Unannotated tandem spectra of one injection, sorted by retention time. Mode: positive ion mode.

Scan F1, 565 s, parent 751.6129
mz,intensity
751.609,999
749.680,30
749.612,71
748.655,85
747.539,37
713.931,36
711.515,29
614.546,28
479.346,55
470.235,34
447.284,39
437.334,44
422.346,38
407.360,32
366.145,42
365.123,38
351.227,31
347.246,56
341.260,46
337.234,28
317.101,46
313.312,62
311.284,42
302.846,28
287.062,33
285.216,31
284.273,73
283.251,35
283.180,43
242.150,53
237.151,47
233.071,40
231.160,48
215.182,32
117.079,45
115.078,49

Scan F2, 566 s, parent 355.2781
mz,intensity
355.281,999
331.155,89
303.043,40
297.176,77

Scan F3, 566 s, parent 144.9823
mz,intensity
144.981,999
131.956,176
125.845,50
121.959,416
121.934,165

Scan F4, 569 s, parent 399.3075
mz,intensity
397.393,799
351.169,849
338.071,616
236.954,799
233.071,666
205.188,649
188.007,300
187.151,833
105.036,999

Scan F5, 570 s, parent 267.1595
mz,intensity
267.162,999
147.867,52

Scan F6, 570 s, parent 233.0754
mz,intensity
233.073,999
207.116,49
190.879,72
177.015,31
166.094,42

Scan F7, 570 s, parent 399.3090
mz,intensity
399.314,999
338.101,167
337.058,99
299.166,79
187.016,114

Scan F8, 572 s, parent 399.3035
mz,intensity
399.309,999
397.385,54
339.169,53
338.110,60
337.087,53
323.224,92
279.194,70
217.180,38
159.115,95

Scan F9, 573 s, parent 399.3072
mz,intensity
399.302,999
397.405,244
397.333,68
388.379,45
338.069,126
337.077,204
257.240,113
231.092,45
216.037,211
155.974,123
82.945,60

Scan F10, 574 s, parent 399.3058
mz,intensity
399.309,999
397.392,215
338.125,69
337.095,87
283.115,127
271.102,132
233.078,148
157.081,143

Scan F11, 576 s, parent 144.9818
mz,intensity
131.965,69
124.011,83
121.966,999
121.941,257
121.924,100

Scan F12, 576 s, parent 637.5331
mz,intensity
637.539,999
635.523,71
635.493,40
634.466,27
618.459,29
604.605,17
577.027,38
431.067,39
350.164,19
338.109,26
325.201,67
323.177,23
289.265,28
284.817,27
284.275,33
284.243,13
282.274,31
265.141,21
252.263,15
250.252,39
130.066,28

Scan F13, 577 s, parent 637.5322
mz,intensity
637.538,999
635.574,42
635.504,179
631.577,23
531.848,31
462.853,35
438.224,41
395.361,43
367.190,72
359.112,25
355.236,35
352.283,34
337.120,35
337.077,41
337.043,57
334.164,23
331.223,38
329.214,41
326.205,30
325.216,30
322.202,26
311.260,28
293.149,26
252.235,26
250.257,62
241.196,43
240.950,45
178.133,49

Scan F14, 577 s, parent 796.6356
mz,intensity
796.636,999
794.632,78
794.537,49
793.907,33
793.221,28
791.320,40
779.447,27
778.450,36
679.487,47
677.307,33
661.591,41
553.756,31
548.909,33
507.356,55
505.249,39
480.229,51
447.304,60
433.155,32
425.303,26
423.358,27
399.360,43
366.131,66
349.270,52
337.102,104
311.278,56
311.248,37
310.250,49
309.285,116
281.941,34
233.175,91
184.070,42
175.134,51

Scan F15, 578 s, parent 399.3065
mz,intensity
399.312,999
397.348,90
397.284,167
363.305,139
338.065,243
233.047,191
232.853,107
175.150,176
163.124,162
163.083,381
155.085,84

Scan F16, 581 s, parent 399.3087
mz,intensity
399.307,999
397.384,100
361.163,111
337.101,72
333.195,53
326.879,89
287.195,50
197.079,33
190.904,163
131.093,147

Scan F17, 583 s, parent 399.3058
mz,intensity
399.304,999
397.353,120
397.293,116
337.071,132
282.048,25
229.139,129
190.905,103
189.057,40
153.926,80
95.084,132

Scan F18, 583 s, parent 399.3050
mz,intensity
381.332,830
337.104,542
313.058,880
300.144,576
286.113,880
175.147,695
165.165,999

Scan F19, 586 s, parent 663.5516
mz,intensity
663.554,999
661.604,51
661.542,51
661.477,39
660.593,22
660.404,29
546.689,20
537.425,29
497.153,61
495.235,48
494.036,45
455.881,39
337.099,25
325.177,43
323.114,35
301.146,40
289.143,33
284.264,34
283.248,65
118.021,20

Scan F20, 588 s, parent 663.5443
mz,intensity
663.554,999
661.527,26
654.549,20
646.591,34
607.398,28
596.586,34
496.251,27
495.244,27
461.264,17
440.143,31
439.188,56
407.368,32
365.124,89
332.160,24
321.165,49
321.103,27
315.129,39
309.280,28
284.267,63
283.258,46
272.852,20
117.093,40
100.024,27

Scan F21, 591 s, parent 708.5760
mz,intensity
708.577,480
425.280,29
367.134,75
366.138,188
365.130,999
365.051,21
350.664,27
337.103,54
337.005,23

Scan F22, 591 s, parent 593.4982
mz,intensity
591.501,470
576.566,309
366.118,999
364.961,984
356.145,353
338.105,852
338.066,529
337.102,940
310.237,456
255.284,779
255.185,544
225.019,470
213.121,573
119.092,544
117.088,734

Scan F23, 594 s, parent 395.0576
mz,intensity
393.300,264
393.267,325
355.095,142
338.109,139
337.103,999
337.061,58
335.086,180
199.149,156
189.146,152

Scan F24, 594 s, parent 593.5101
mz,intensity
593.507,999
591.762,11
591.450,35
586.148,38
572.188,32
552.988,12
381.298,50
365.130,58
338.338,16
337.097,29
315.158,54
310.311,50
285.138,15
282.335,29
281.045,62
276.949,33
265.186,49
233.072,25

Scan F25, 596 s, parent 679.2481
mz,intensity
570.857,24
540.890,39
540.820,24
519.823,21
473.912,33
472.908,92
404.903,39
404.861,38
367.141,44
366.383,21
366.141,245
365.136,999
365.054,48
364.993,22
362.930,24
338.107,132
338.067,36
337.105,448
336.954,30
336.919,29
320.850,35
243.947,20
239.097,26
226.961,90
226.943,44
200.950,64
200.912,21
148.960,31

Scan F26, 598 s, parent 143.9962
mz,intensity
135.991,34
134.964,140
133.971,501
132.967,641
131.955,122
127.978,119
126.964,132
125.073,93
123.947,95
121.967,999
120.979,111
117.982,175
116.972,390
116.004,103
115.962,355
114.966,154
114.949,183
104.012,154
103.959,135
102.965,140
102.952,204
102.927,207
98.972,77
89.944,207
84.957,50

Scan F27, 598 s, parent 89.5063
mz,intensity
88.004,82
87.004,999
82.990,56
78.000,133

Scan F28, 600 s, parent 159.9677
mz,intensity
149.972,999
146.954,636
142.952,872
128.929,709
116.974,963
107.947,963
97.946,890
88.923,763

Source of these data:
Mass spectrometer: maXis
Study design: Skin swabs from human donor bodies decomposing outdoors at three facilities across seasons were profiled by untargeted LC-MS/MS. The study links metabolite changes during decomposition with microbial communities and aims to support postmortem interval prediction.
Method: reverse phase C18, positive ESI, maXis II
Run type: blank
Project: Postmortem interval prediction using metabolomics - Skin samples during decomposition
